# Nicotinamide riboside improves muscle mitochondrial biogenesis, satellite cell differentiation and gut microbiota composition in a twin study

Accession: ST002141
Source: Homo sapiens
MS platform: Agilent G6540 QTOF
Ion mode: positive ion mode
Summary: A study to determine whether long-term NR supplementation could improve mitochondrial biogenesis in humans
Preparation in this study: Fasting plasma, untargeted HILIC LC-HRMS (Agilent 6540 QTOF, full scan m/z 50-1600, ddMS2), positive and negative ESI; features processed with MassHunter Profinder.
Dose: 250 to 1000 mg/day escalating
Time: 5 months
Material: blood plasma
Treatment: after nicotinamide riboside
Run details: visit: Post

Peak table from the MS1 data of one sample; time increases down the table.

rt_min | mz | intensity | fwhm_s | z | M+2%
0.10 | 138.102 | 4.8e2 | 4 | - | -
0.11 | 277.197 | 6.1e2 | 4 | - | -
0.11 | 710.201 | 5.6e2 | 9 | - | -
0.11 | 111.056 | 4.8e2 | 19 | - | -
0.12 | 498.399 | 4.7e2 | 13 | - | -
0.12 | 572.451 | 4.0e2 | 5 | - | -
0.12 | 131.962 | 3.9e2 | 7 | - | -
0.13 | 306.278 | 5.9e2 | 6 | - | -
0.13 | 528.434 | 5.0e2 | 6 | - | -
0.14 | 255.207 | 6.3e2 | 6 | - | -
0.15 | 199.182 | 5.4e2 | 5 | - | -
0.15 | 356.081 | 4.9e2 | 3 | - | -
0.17 | 300.204 | 6.5e2 | 7 | - | -
0.17 | 256.264 | 5.3e2 | 15 | - | -
0.17 | 283.280 | 4.7e2 | 5 | - | -
0.18 | 152.117 | 6.2e2 | 6 | - | -
0.18 | 198.156 | 5.0e2 | 5 | - | -
0.19 | 172.168 | 5.8e2 | 9 | - | -
0.19 | 147.982 | 5.7e2 | 18 | - | -
0.20 | 125.070 | 6.5e2 | 7 | - | -
0.20 | 452.357 | 5.4e2 | 4 | - | -
0.20 | 563.464 | 5.2e2 | 6 | - | -
0.20 | 126.109 | 4.7e2 | 5 | - | -
0.20 | 128.107 | 4.4e2 | 4 | - | -
0.21 | 150.076 | 4.9e2 | 13 | - | -
0.21 | 182.136 | 3.9e2 | 10 | - | -
0.21 | 256.177 | 3.8e2 | 12 | - | -
0.22 | 197.128 | 3.8e2 | 9 | - | -
0.22 | 212.119 | 3.8e2 | 5 | - | -
0.23 | 185.164 | 6.4e2 | 8 | - | -
0.23 | 242.220 | 6.1e2 | 4 | - | -
0.23 | 211.169 | 5.7e2 | 7 | - | -
0.23 | 585.478 | 5.1e2 | 16 | - | -
0.23 | 356.076 | 3.9e2 | 4 | - | -
0.24 | 585.472 | 5.3e2 | 12 | - | -
0.24 | 484.406 | 5.2e2 | 4 | - | -
0.24 | 379.324 | 3.9e2 | 5 | - | -
0.25 | 201.102 | 4.9e2 | 9 | - | -
0.25 | 277.199 | 4.2e2 | 5 | - | -
0.25 | 370.345 | 4.1e2 | 9 | - | -
